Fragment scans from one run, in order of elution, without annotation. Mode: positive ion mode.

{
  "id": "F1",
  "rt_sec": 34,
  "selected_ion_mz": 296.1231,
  "ions": [[84.0794,8],[103.0548,24],[107.0487,18],[108.0736,8],[110.0719,9],[119.0489,17],[120.0796,100],[121.0840,16],[123.0452,31],[136.0764,63],[165.0537,14],[170.0599,7],[188.0675,8],[198.0542,7]]
}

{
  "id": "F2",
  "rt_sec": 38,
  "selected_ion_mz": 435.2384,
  "ions": [[129.1034,26],[140.0708,19],[147.1119,19],[185.0905,18],[187.1079,21],[188.0695,41],[203.1010,100],[211.1442,20],[226.1549,22],[231.0975,49],[244.1643,43],[325.1849,25],[358.2086,25],[396.2250,19]]
}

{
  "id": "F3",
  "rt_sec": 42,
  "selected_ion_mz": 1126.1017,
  "ions": [[188.0692,55],[189.0744,10],[205.0971,100],[206.0992,19],[922.0085,27],[923.0080,5]]
}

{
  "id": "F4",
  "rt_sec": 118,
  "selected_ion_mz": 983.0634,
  "ions": [[311.1636,8],[553.0227,9],[607.3793,9],[680.1813,9],[726.8889,9],[748.9147,8],[769.7830,11],[787.1251,6],[808.3428,7],[830.7274,8],[853.9451,8],[922.0074,100],[923.0272,29],[925.8705,8]]
}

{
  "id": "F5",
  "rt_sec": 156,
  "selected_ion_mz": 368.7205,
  "ions": [[84.0796,11],[115.0852,15],[129.1021,100],[130.1050,21],[131.0817,12],[141.0713,11],[147.1095,14],[169.0952,13],[199.1061,12],[209.1311,14],[226.1536,76],[244.1655,66],[287.1764,11],[323.2040,14]]
}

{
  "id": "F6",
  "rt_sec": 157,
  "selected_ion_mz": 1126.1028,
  "ions": [[188.0685,67],[189.0702,14],[205.0960,100],[206.0980,14],[367.1682,4],[490.2640,4],[501.2072,4],[548.1798,4],[619.6900,4],[629.1741,4],[671.1131,5],[758.6248,4],[922.0141,26],[923.0022,7]]
}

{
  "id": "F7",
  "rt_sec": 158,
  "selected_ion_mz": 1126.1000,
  "ions": [[132.0745,5],[188.0695,85],[189.0722,13],[190.0780,5],[205.0962,100],[205.2339,5],[206.1004,17],[481.1985,5],[801.8994,5],[847.2054,5],[922.0173,22],[923.0480,7],[923.2061,5],[924.0394,5]]
}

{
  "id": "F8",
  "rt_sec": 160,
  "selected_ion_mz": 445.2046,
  "ions": [[86.0979,18],[129.1038,20],[132.0996,23],[133.0580,23],[146.0603,20],[173.1247,19],[183.1116,18],[188.0717,100],[205.0941,26],[216.1399,17],[229.1154,25],[239.1115,17],[245.0775,19],[280.0867,16]]
}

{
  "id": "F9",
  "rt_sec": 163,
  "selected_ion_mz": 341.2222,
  "ions": [[110.0707,100],[111.0715,11],[120.0797,13],[136.0814,12],[185.1250,14],[227.1403,13],[229.1566,16],[246.0756,12],[253.1663,13],[276.1699,12],[280.1643,33],[297.1937,10],[315.1977,13],[332.7100,10]]
}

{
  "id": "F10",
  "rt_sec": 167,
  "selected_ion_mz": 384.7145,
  "ions": [[84.0807,27],[110.0702,41],[129.1003,53],[136.0740,30],[147.1106,21],[155.0781,39],[183.1520,38],[211.1420,45],[215.1353,28],[229.1552,32],[240.1316,28],[244.1646,100],[325.1866,47],[358.2103,29]]
}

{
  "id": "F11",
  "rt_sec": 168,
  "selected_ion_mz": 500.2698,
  "ions": [[101.0724,21],[110.0693,13],[115.0877,15],[129.1030,42],[157.1320,17],[229.1596,14],[240.1344,33],[243.1370,15],[280.1691,16],[369.1722,22],[399.2307,22],[399.7119,16],[498.3046,100],[500.2726,92]]
}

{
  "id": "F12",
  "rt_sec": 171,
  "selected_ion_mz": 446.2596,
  "ions": [[86.0974,39],[132.1004,49],[171.0778,42],[173.1294,52],[197.1282,53],[201.1250,59],[203.0997,55],[203.1384,66],[216.0968,63],[217.0828,100],[229.1519,52],[243.1320,95],[245.0751,98],[316.1115,41]]
}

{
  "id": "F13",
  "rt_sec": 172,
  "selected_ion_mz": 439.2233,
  "ions": [[110.0712,35],[143.1159,34],[171.1116,18],[215.1393,100],[221.1048,15],[227.1002,25],[229.1515,14],[267.1096,25],[352.1971,26],[354.1699,76],[354.6719,26],[356.1482,17],[396.1491,38],[424.1435,30]]
}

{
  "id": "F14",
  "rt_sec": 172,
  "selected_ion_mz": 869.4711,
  "ions": [[244.1267,9],[279.1412,7],[283.1794,10],[287.1454,7],[326.1890,8],[349.7037,8],[419.2395,9],[501.3731,10],[626.3160,7],[628.2819,8],[628.3221,8],[766.3932,8],[838.4487,8],[869.4738,100]]
}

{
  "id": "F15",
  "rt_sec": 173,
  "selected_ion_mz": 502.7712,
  "ions": [[129.1025,30],[189.1227,14],[197.1293,14],[222.1229,13],[240.1342,56],[243.1333,45],[244.0909,22],[244.1352,14],[299.1696,13],[351.1643,24],[369.1765,46],[370.1722,14],[399.7129,15],[500.2714,100]]
}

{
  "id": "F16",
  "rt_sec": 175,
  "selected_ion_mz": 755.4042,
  "ions": [[200.0993,16],[229.1554,21],[230.1119,100],[314.1446,18],[343.1969,39],[398.2376,18],[413.2096,25],[427.2255,15],[498.3038,31],[499.3014,19],[509.2803,17],[526.2953,51],[527.2924,15],[755.3991,50]]
}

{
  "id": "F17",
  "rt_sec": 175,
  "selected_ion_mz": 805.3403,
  "ions": [[129.1008,20],[226.1180,12],[244.0931,10],[244.1254,20],[253.1282,20],[257.1374,10],[355.1660,13],[373.1661,9],[433.1735,12],[668.2960,9],[716.3296,10],[802.3882,13],[803.3665,24],[805.3406,100]]
}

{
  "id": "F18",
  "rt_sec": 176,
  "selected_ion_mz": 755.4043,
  "ions": [[214.1174,19],[230.1138,100],[231.1153,17],[285.1550,17],[325.1473,18],[343.1951,60],[385.2208,16],[398.2399,23],[413.2133,74],[481.2724,18],[498.2993,37],[526.2986,87],[527.3005,40],[755.3980,89]]
}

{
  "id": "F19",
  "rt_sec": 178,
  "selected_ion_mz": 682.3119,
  "ions": [[157.0974,14],[187.1435,23],[215.1400,18],[239.1117,13],[455.2546,13],[456.1965,13],[637.9608,16],[643.9538,22],[644.2944,25],[644.6373,15],[679.3002,20],[679.3643,19],[680.3471,32],[682.3091,100]]
}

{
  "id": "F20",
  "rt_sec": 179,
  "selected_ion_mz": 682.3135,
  "ions": [[84.0848,17],[116.0695,15],[187.1407,19],[229.1558,21],[230.1145,22],[270.1116,12],[455.2597,12],[456.2142,14],[643.9551,16],[644.2922,13],[679.3325,12],[680.3080,12],[680.3631,34],[682.3123,100]]
}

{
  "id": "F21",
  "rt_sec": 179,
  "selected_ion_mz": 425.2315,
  "ions": [[110.0721,46],[120.0792,84],[129.1005,53],[136.0738,43],[147.1119,62],[166.0900,31],[195.0748,38],[197.1331,67],[213.0839,35],[215.1376,100],[229.1517,30],[231.0976,35],[244.1652,69],[294.1809,40]]
}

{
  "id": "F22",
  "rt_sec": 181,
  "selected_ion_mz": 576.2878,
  "ions": [[86.0973,25],[102.0564,22],[110.0708,22],[129.1007,28],[187.1069,25],[201.1216,25],[215.1368,27],[229.1171,19],[229.1522,36],[348.1679,25],[457.2416,18],[573.3263,25],[574.2856,19],[576.2848,100]]
}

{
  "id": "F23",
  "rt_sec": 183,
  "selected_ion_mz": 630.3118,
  "ions": [[129.1026,34],[171.1144,20],[185.0888,21],[199.1065,27],[203.1030,100],[215.1373,36],[228.1332,27],[229.1560,45],[231.0972,29],[245.0760,19],[301.1076,24],[497.2350,23],[515.2377,25],[630.3165,39]]
}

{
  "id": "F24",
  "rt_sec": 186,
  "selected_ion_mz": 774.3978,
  "ions": [[129.1032,17],[157.0956,15],[226.1181,29],[229.1179,20],[229.1537,15],[272.1237,20],[273.1189,17],[343.1960,14],[386.2004,22],[556.2675,27],[756.3855,15],[771.4006,19],[772.3643,24],[774.4000,100]]
}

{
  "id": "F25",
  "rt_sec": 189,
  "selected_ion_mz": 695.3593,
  "ions": [[215.1385,14],[216.1458,5],[229.1538,8],[315.1805,5],[351.2037,4],[373.2021,9],[407.1922,6],[453.2328,5],[481.2077,16],[515.2259,6],[692.3588,11],[693.3491,10],[693.3995,7],[695.3565,100]]
}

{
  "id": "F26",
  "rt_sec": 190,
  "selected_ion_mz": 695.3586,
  "ions": [[215.1360,10],[244.0934,8],[437.1867,11],[443.2143,7],[481.2087,36],[482.2131,12],[514.2677,7],[515.2260,10],[588.2961,8],[595.3102,7],[691.3380,7],[692.3448,28],[693.3533,25],[695.3584,100]]
}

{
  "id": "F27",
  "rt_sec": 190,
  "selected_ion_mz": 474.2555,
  "ions": [[86.0969,46],[120.0792,46],[129.1029,61],[201.1226,100],[202.1249,27],[215.1377,66],[226.0799,26],[229.1160,63],[229.1553,29],[231.1697,34],[233.1441,27],[243.1322,54],[244.0913,86],[245.0766,40]]
}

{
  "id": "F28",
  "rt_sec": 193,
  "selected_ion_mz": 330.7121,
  "ions": [[84.0788,33],[86.0951,30],[110.0717,43],[112.0860,28],[120.0806,71],[129.1029,100],[136.0761,74],[197.1291,28],[226.1514,45],[234.1709,38],[235.1188,29],[270.1106,22],[284.2166,27],[285.2029,43]]
}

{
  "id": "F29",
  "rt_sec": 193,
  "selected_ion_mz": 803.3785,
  "ions": [[229.1554,27],[242.1139,32],[298.1766,31],[415.2542,88],[424.2218,30],[442.2317,35],[472.2735,44],[555.2072,30],[559.3063,47],[640.2898,35],[668.2881,88],[686.2958,61],[785.3680,31],[803.3758,100]]
}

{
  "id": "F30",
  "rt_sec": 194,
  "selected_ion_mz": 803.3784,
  "ions": [[311.1310,28],[371.1200,24],[415.2521,73],[424.2183,44],[472.2757,48],[555.1971,33],[559.2999,34],[573.2093,28],[650.2789,24],[668.2856,100],[669.2917,33],[686.2991,73],[786.3613,26],[803.3786,89]]
}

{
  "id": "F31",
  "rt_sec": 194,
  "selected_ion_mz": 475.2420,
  "ions": [[86.0951,24],[129.1010,34],[183.1123,19],[197.1254,18],[200.1369,18],[201.1234,100],[215.1370,63],[229.1162,56],[229.1525,25],[230.0760,17],[231.1691,32],[233.1499,38],[243.1324,59],[245.0766,60]]
}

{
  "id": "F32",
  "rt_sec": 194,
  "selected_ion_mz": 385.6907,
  "ions": [[110.0718,43],[129.1012,64],[130.0850,42],[136.0760,100],[147.1131,49],[173.1294,41],[201.1226,54],[215.1382,53],[229.1530,77],[251.1025,61],[263.1364,30],[278.1521,48],[279.1001,30],[310.1761,30]]
}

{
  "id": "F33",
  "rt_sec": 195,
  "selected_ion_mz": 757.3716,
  "ions": [[129.1011,18],[215.1376,15],[243.1317,15],[273.1536,33],[287.1353,13],[372.2178,18],[398.1638,35],[399.1641,16],[415.2534,13],[515.2429,100],[516.2469,30],[629.2928,15],[755.4202,14],[757.3712,47]]
}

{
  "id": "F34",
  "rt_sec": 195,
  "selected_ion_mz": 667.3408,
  "ions": [[129.1028,7],[136.0750,6],[201.1234,6],[213.0897,7],[215.1370,5],[227.0682,5],[227.1060,6],[229.1543,8],[230.1134,100],[231.1139,11],[297.1585,30],[325.1501,21],[343.1956,8],[438.2379,7]]
}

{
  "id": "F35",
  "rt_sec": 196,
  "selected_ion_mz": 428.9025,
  "ions": [[86.0974,17],[110.0689,10],[173.1289,21],[186.0875,10],[187.1416,9],[197.1261,10],[201.1239,26],[215.1386,40],[216.1246,22],[223.1511,8],[229.1213,14],[229.1534,100],[230.1563,10],[243.1322,12]]
}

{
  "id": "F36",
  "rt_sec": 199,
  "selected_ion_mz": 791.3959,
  "ions": [[86.0972,8],[173.0945,13],[229.1515,8],[244.1272,10],[251.1046,15],[263.1417,7],[286.1768,28],[357.2073,13],[435.1891,100],[436.1949,20],[437.2023,7],[506.2246,16],[789.4056,8],[791.3928,30]]
}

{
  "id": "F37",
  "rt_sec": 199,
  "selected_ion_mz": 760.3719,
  "ions": [[155.0824,27],[201.1196,21],[229.1196,30],[229.1545,36],[273.1550,30],[357.1758,21],[372.2196,37],[502.2792,22],[717.3560,32],[718.3575,21],[743.3514,33],[757.3693,26],[758.3779,26],[760.3621,100]]
}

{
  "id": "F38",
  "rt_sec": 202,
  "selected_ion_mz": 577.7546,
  "ions": [[86.0969,16],[101.0700,21],[102.0554,17],[120.0810,32],[166.0858,88],[185.1643,100],[187.0723,17],[213.1590,46],[215.1366,35],[217.0813,20],[276.1322,41],[277.1173,48],[294.1445,27],[432.1362,41]]
}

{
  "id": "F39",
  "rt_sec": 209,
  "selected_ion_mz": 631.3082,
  "ions": [[136.0769,52],[186.1232,45],[187.1069,46],[229.1490,42],[243.1286,33],[263.1370,38],[350.1686,72],[372.1791,44],[415.2141,25],[449.2374,47],[502.2148,28],[628.3367,32],[629.3505,92],[631.3055,100]]
}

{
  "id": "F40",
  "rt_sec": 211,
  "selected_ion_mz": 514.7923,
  "ions": [[86.0951,19],[120.0813,20],[129.1019,21],[197.1258,16],[201.1244,36],[215.1385,100],[229.1204,16],[229.1541,24],[243.1335,42],[286.1350,19],[286.1726,19],[312.1887,24],[457.2005,16],[514.7961,99]]
}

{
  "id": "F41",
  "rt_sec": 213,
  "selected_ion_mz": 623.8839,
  "ions": [[156.0755,28],[201.1230,32],[229.1203,13],[229.1528,20],[261.1597,24],[263.1354,19],[346.1450,21],[358.1661,14],[390.2004,17],[621.3178,24],[621.8172,15],[622.0305,18],[622.3196,27],[623.8811,100]]
}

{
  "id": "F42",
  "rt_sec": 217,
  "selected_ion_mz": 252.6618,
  "ions": [[84.0807,23],[86.0975,6],[103.0519,18],[112.0847,4],[120.0797,100],[121.0815,6],[129.1006,44],[130.1068,12],[131.0481,10],[152.1416,8],[180.1066,4],[197.1626,13],[224.1748,10],[225.1621,6]]
}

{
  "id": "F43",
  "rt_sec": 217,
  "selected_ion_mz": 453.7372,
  "ions": [[120.0799,100],[129.1003,35],[136.0765,31],[173.1277,33],[189.0701,37],[200.1392,28],[201.1240,41],[215.1357,22],[229.1544,81],[230.0770,32],[233.1648,42],[241.0310,31],[297.1912,25],[451.2283,41]]
}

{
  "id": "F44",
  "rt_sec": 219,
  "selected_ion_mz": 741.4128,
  "ions": [[86.0968,11],[185.0910,11],[215.1358,17],[217.1186,13],[229.1569,14],[243.1349,12],[272.1260,12],[287.1324,11],[497.2370,20],[511.2442,17],[610.3214,19],[628.3255,18],[739.3746,11],[741.4156,100]]
}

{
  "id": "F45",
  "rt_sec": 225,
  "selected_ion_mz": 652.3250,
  "ions": [[136.0759,100],[215.1394,68],[229.1556,53],[263.1359,78],[271.1717,42],[303.1280,63],[323.1689,45],[330.1689,57],[428.2494,84],[470.2199,55],[487.2521,50],[629.3307,99],[629.8365,79],[652.3246,99]]
}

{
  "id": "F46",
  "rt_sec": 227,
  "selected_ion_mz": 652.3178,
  "ions": [[145.0596,31],[202.0804,25],[229.1547,21],[263.1367,32],[285.1172,29],[386.1666,37],[563.7865,26],[629.3323,100],[629.8387,47],[640.3094,22],[646.3154,42],[646.6463,36],[646.9790,29],[652.3138,28]]
}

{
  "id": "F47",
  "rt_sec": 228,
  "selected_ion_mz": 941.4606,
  "ions": [[183.1491,9],[211.1439,15],[298.1740,10],[374.2054,20],[411.2599,12],[503.2477,31],[531.2075,18],[560.2700,9],[574.3227,10],[703.3631,11],[741.3435,100],[742.3477,42],[743.3524,11],[941.4611,54]]
}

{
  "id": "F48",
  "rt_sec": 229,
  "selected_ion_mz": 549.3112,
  "ions": [[120.0813,64],[129.1023,54],[132.0999,83],[136.0738,49],[159.0772,58],[203.1405,76],[215.1361,56],[229.1509,92],[297.1529,54],[369.1747,86],[448.2480,50],[509.3050,73],[527.3180,93],[546.3066,100]]
}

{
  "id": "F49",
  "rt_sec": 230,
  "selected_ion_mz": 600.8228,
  "ions": [[86.0971,31],[116.0689,44],[215.1371,41],[229.1181,33],[229.1534,100],[242.1497,36],[243.1301,39],[245.1836,29],[333.6797,29],[358.1611,77],[382.2106,72],[430.7372,28],[472.2574,51],[597.3973,54]]
}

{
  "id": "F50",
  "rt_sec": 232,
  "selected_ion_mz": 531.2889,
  "ions": [[120.0810,26],[159.0953,11],[166.0863,5],[187.1440,14],[189.0856,6],[201.1246,8],[215.1378,100],[216.1393,18],[217.0815,11],[229.1156,8],[263.1390,6],[300.1554,10],[318.1796,8],[362.2052,13]]
}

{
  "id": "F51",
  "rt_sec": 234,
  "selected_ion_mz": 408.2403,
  "ions": [[86.0984,26],[118.0847,30],[120.0787,47],[129.1014,49],[136.0734,37],[211.1453,28],[237.1348,33],[254.1582,83],[263.1386,47],[316.1255,29],[326.1685,100],[367.2402,28],[373.2341,55],[401.2300,29]]
}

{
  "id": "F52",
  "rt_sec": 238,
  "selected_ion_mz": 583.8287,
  "ions": [[183.0763,40],[189.1216,39],[200.1022,84],[212.1027,43],[229.1550,72],[242.1496,34],[317.1784,34],[325.1848,57],[385.2216,32],[398.2379,31],[413.2124,69],[453.2442,83],[498.2973,53],[526.2958,100]]
}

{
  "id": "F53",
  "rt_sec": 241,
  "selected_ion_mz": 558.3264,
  "ions": [[120.0788,60],[201.1231,67],[215.1382,69],[217.1311,100],[229.1513,43],[245.1276,59],[302.1335,93],[314.1483,44],[332.1594,91],[380.1505,42],[415.2515,92],[417.2469,48],[427.2376,52],[445.2413,68]]
}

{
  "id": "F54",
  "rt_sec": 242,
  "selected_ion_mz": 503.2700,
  "ions": [[120.0789,25],[129.1006,38],[136.0760,28],[169.0956,21],[186.1221,23],[201.1233,100],[214.1190,46],[229.1167,34],[230.0750,35],[302.1488,23],[312.1208,27],[329.1442,48],[397.2064,40],[417.2474,44]]
}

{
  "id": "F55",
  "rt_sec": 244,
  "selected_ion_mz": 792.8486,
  "ions": [[215.1359,9],[229.1535,100],[230.1584,14],[263.1365,12],[455.1724,9],[473.2355,5],[559.2402,13],[584.2211,6],[585.3031,17],[658.2922,8],[699.2521,12],[788.3911,6],[789.4409,25],[790.4387,17]]
}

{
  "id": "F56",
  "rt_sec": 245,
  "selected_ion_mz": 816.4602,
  "ions": [[120.0791,14],[159.0856,13],[215.1410,15],[229.1203,17],[272.1753,16],[279.1752,16],[428.2485,16],[501.2440,12],[517.2992,13],[561.2534,12],[596.3104,13],[615.3333,12],[727.4159,14],[816.4578,100]]
}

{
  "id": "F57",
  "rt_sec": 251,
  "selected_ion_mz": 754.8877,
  "ions": [[86.0971,9],[229.1527,19],[233.1498,6],[263.1383,10],[279.1671,7],[334.1772,8],[397.2404,7],[460.2227,8],[482.2960,7],[500.2618,8],[528.2564,30],[608.3186,8],[752.4492,8],[754.8912,100]]
}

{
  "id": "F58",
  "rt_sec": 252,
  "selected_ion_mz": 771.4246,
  "ions": [[316.1515,51],[375.2241,24],[387.1863,19],[429.2307,53],[430.2369,17],[500.2677,63],[501.2687,28],[526.2449,17],[672.8604,22],[768.4047,27],[768.7339,19],[769.0657,24],[769.3961,33],[771.4191,100]]
}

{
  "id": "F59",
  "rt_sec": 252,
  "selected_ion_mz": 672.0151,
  "ions": [[120.0810,29],[136.0768,15],[199.1778,12],[215.1374,12],[263.1392,100],[300.1579,11],[314.1680,16],[323.1708,42],[324.1722,16],[533.3043,17],[585.2944,13],[600.3237,24],[669.1053,12],[669.8784,11]]
}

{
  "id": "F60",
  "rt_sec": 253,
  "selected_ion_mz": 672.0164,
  "ions": [[136.0729,12],[212.1385,12],[229.1533,22],[263.1383,100],[264.1422,24],[301.1478,11],[314.1698,14],[323.1730,26],[533.3028,13],[600.8292,11],[648.6740,11],[669.3641,22],[669.4956,14],[669.6155,13]]
}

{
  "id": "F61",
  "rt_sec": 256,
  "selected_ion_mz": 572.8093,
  "ions": [[120.0798,81],[129.1017,21],[136.0764,31],[159.0921,33],[201.1257,31],[211.1419,32],[215.1369,39],[229.1517,59],[244.1302,20],[245.1278,54],[273.1328,100],[301.1302,94],[362.2038,74],[414.2177,21]]
}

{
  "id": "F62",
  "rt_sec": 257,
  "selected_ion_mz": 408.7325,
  "ions": [[86.0961,45],[120.0780,19],[130.0656,19],[159.0906,52],[187.0829,33],[200.1400,23],[227.1551,19],[255.1470,29],[272.1740,100],[273.1814,27],[283.1456,16],[297.1519,19],[300.1682,27],[315.1622,16]]
}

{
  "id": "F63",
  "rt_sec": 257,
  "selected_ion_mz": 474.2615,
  "ions": [[130.0883,36],[136.0754,100],[147.1131,100],[159.1096,39],[199.1806,32],[215.1396,50],[231.1591,37],[243.1428,34],[245.1826,38],[251.0987,40],[253.1672,58],[270.1924,40],[278.1525,56],[391.2362,31]]
}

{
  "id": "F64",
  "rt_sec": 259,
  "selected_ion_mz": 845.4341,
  "ions": [[347.1684,11],[415.2552,53],[416.2595,27],[562.3247,19],[786.8959,10],[787.3876,15],[836.4207,11],[842.4264,13],[842.9318,13],[843.1259,51],[843.3802,75],[843.6293,87],[843.8806,87],[845.4377,100]]
}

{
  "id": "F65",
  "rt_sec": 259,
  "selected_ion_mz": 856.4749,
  "ions": [[215.1359,7],[428.1770,11],[429.1776,5],[541.2604,14],[612.2967,29],[613.2925,7],[613.3403,6],[725.3863,16],[852.4380,5],[852.8703,8],[853.4359,5],[854.3969,7],[854.4724,8],[856.4728,100]]
}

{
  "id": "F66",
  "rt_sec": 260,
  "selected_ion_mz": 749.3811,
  "ions": [[120.0785,16],[136.0759,21],[159.0898,13],[185.0905,26],[229.1538,71],[249.1242,16],[263.1382,42],[348.1521,22],[486.2513,29],[688.0210,13],[745.4266,35],[746.4175,50],[747.4219,27],[749.3774,100]]
}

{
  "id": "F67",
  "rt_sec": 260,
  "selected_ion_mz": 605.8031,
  "ions": [[86.0977,18],[120.0799,100],[166.0854,58],[199.1802,19],[215.1364,18],[227.1023,22],[227.1815,18],[229.1513,21],[249.1242,42],[263.1363,27],[313.1552,35],[428.2870,26],[539.2542,23],[591.3516,41]]
}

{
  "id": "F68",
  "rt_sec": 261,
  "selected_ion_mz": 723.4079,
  "ions": [[86.0965,17],[187.1439,100],[188.1448,10],[212.1025,16],[215.1383,57],[229.1563,12],[263.1371,11],[316.1457,13],[325.1873,16],[330.1599,20],[436.7687,10],[694.3828,17],[713.0657,10],[721.4108,12]]
}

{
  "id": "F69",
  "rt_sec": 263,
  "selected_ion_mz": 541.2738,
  "ions": [[120.0807,100],[132.1009,21],[136.0766,21],[171.1102,22],[201.1217,38],[229.1546,39],[233.1145,44],[235.1095,25],[262.1162,21],[263.0994,65],[279.1667,41],[313.1518,38],[376.1822,23],[500.2679,35]]
}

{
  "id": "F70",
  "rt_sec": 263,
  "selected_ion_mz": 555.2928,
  "ions": [[120.0803,36],[121.0858,6],[165.1025,27],[166.0856,9],[229.1555,7],[230.0789,16],[248.1375,8],[259.1071,14],[276.1334,100],[277.1365,15],[279.1691,20],[389.2159,27],[390.2177,9],[407.2214,5]]
}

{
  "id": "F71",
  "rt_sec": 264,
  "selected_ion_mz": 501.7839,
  "ions": [[86.0977,24],[159.0923,100],[159.1075,71],[187.1049,19],[203.1388,52],[269.1607,21],[272.1741,27],[287.1686,13],[297.1542,34],[300.1713,15],[315.1620,25],[373.1856,71],[483.2321,16],[486.2649,18]]
}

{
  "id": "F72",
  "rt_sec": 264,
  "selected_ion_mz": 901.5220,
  "ions": [[243.1342,13],[314.1693,14],[356.2198,11],[415.2171,61],[500.3084,16],[510.2950,15],[528.2999,80],[529.3062,24],[641.3842,47],[642.3909,20],[657.3394,12],[770.4271,38],[771.4280,18],[901.5208,100]]
}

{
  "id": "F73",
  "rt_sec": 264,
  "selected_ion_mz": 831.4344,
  "ions": [[215.1346,8],[217.1388,5],[229.1546,6],[486.2583,5],[584.8208,7],[585.3248,6],[600.3149,14],[601.3259,7],[614.3278,8],[665.3668,5],[828.1385,6],[828.4626,8],[829.4653,11],[831.4357,100]]
}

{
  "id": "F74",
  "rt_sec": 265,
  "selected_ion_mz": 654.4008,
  "ions": [[86.0954,22],[200.1377,17],[229.1177,54],[263.1355,16],[314.2073,19],[342.2012,100],[343.2056,24],[353.1770,16],[413.2413,23],[441.2679,22],[539.2595,14],[614.7834,16],[650.8310,18],[652.3372,15]]
}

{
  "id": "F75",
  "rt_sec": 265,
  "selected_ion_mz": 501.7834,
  "ions": [[86.0967,59],[159.0905,100],[187.1090,23],[202.0818,21],[203.1383,75],[227.1758,21],[272.1756,39],[297.1544,25],[298.1587,19],[300.1678,36],[315.1648,38],[373.1857,81],[374.1878,31],[486.2693,26]]
}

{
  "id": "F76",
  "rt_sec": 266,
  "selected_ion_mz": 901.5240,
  "ions": [[397.2185,12],[415.2184,52],[500.3062,21],[510.2921,15],[528.3022,58],[529.3074,26],[613.3885,11],[623.3764,18],[641.3881,44],[642.3823,18],[657.3455,16],[770.4366,28],[771.4276,20],[901.5229,100]]
}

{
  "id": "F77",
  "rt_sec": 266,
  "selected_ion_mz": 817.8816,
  "ions": [[120.0813,22],[187.1456,35],[215.1392,12],[263.1425,10],[276.1367,11],[557.3234,17],[811.1339,12],[811.3868,14],[813.3635,12],[813.6180,17],[814.4285,11],[815.4486,16],[816.1309,11],[817.8790,100]]
}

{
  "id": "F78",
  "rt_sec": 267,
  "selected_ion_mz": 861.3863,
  "ions": [[215.1356,61],[217.1205,62],[505.7078,72],[549.2736,70],[625.3417,73],[755.4194,59],[808.5568,54],[820.3487,63],[820.4541,60],[857.9453,68],[858.4949,91],[859.4649,100],[859.6190,62],[859.7609,69]]
}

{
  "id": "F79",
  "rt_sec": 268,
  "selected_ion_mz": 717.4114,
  "ions": [[229.1566,14],[233.1473,10],[245.1312,11],[246.0885,10],[263.1381,15],[358.2149,34],[359.1729,16],[471.2968,15],[472.2599,18],[473.2923,12],[487.2471,14],[571.3207,36],[600.3400,23],[717.4136,100]]
}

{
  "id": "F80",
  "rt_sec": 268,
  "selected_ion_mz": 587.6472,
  "ions": [[120.0803,61],[159.0847,24],[197.0910,37],[213.1581,22],[214.1233,64],[215.1355,45],[229.1176,31],[229.1539,27],[263.1367,32],[276.1343,100],[312.1165,23],[313.1544,27],[329.1451,75],[587.6398,32]]
}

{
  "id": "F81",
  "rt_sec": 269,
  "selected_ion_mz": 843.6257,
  "ions": [[229.1564,21],[279.1658,21],[281.1458,22],[566.2601,14],[714.3946,18],[812.4066,19],[839.9376,18],[840.2598,18],[840.3688,25],[840.4707,23],[840.8763,15],[841.4274,25],[841.9247,17],[843.6213,100]]
}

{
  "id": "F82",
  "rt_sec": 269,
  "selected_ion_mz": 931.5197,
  "ions": [[373.1873,43],[374.1853,17],[486.2673,45],[559.3369,31],[600.3184,30],[669.3295,29],[687.3404,24],[688.3508,22],[782.4156,63],[783.4282,23],[800.4263,26],[801.4319,20],[928.1908,18],[931.5289,100]]
}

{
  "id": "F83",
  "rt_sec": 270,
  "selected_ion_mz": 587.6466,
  "ions": [[120.0795,32],[169.0937,38],[186.1253,33],[197.0909,34],[214.1166,61],[230.0737,29],[263.1382,55],[329.1429,100],[330.1541,34],[379.2005,29],[397.2061,61],[517.3085,44],[522.2968,41],[587.6469,46]]
}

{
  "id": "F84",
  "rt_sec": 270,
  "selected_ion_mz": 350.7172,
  "ions": [[86.0947,27],[114.0356,38],[141.1008,16],[157.1070,17],[160.0419,33],[197.1285,19],[198.1263,15],[201.1233,100],[202.1255,15],[229.1178,26],[242.1479,18],[298.1665,21],[315.1939,20],[343.1864,30]]
}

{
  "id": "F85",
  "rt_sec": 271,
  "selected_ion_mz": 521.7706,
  "ions": [[120.0804,100],[166.0867,7],[217.1345,13],[245.1310,8],[249.1212,15],[251.1171,5],[263.1364,20],[267.1383,9],[279.1703,6],[295.1446,7],[417.2568,15],[418.2583,7],[512.7585,10],[513.2641,11]]
}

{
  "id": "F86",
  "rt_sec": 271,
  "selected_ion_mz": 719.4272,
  "ions": [[173.1260,23],[229.1520,100],[246.0900,57],[359.1730,95],[360.1795,25],[440.2783,21],[443.2432,22],[472.2570,60],[473.2546,22],[543.3267,27],[571.3265,69],[716.4032,19],[717.4114,32],[719.4266,27]]
}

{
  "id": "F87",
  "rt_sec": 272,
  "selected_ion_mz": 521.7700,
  "ions": [[120.0805,100],[121.0853,7],[213.0860,7],[217.1336,27],[227.1743,7],[245.1280,30],[249.1201,7],[263.1362,79],[264.1431,8],[267.1334,19],[279.1683,15],[417.2603,23],[512.7602,14],[513.2651,9]]
}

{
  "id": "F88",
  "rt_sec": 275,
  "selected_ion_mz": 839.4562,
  "ions": [[279.1690,18],[344.1913,13],[412.2173,12],[440.2283,13],[539.2778,25],[540.2788,12],[703.3655,12],[705.3770,15],[721.7906,13],[732.4025,15],[835.4479,15],[835.8329,11],[837.9266,11],[839.4546,100]]
}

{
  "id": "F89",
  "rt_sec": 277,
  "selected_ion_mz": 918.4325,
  "ions": [[136.0751,18],[205.0810,21],[205.1242,12],[441.2003,22],[469.1918,60],[470.1949,21],[604.2490,21],[632.2535,100],[633.2611,54],[634.2560,14],[701.2882,15],[877.4357,13],[915.5093,15],[916.6428,12]]
}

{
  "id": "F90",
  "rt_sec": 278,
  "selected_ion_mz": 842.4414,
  "ions": [[120.0786,11],[129.1028,10],[389.2146,12],[477.2350,11],[576.3055,9],[703.3499,8],[705.3785,9],[759.9092,12],[760.4021,8],[760.9118,10],[839.9439,9],[840.4327,17],[840.7441,8],[842.4422,100]]
}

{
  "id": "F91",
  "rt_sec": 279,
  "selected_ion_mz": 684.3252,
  "ions": [[110.0697,12],[120.0802,19],[203.0660,11],[229.1548,9],[243.1309,11],[247.1104,100],[248.1091,21],[332.1078,17],[342.2029,8],[434.7526,9],[564.5842,9],[590.6532,10],[634.9632,9],[682.3535,9]]
}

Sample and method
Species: Homo sapiens
Acquired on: maXis
Study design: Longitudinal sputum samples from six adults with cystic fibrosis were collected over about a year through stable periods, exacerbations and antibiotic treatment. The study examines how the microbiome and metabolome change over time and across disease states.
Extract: ethyl acetate and methanol
Material: sputum
Method: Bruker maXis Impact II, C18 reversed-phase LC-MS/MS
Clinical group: cystic fibrosis
Dataset: Longitudinal CF Sputum Samples
Tags: Cystic Fibrosis
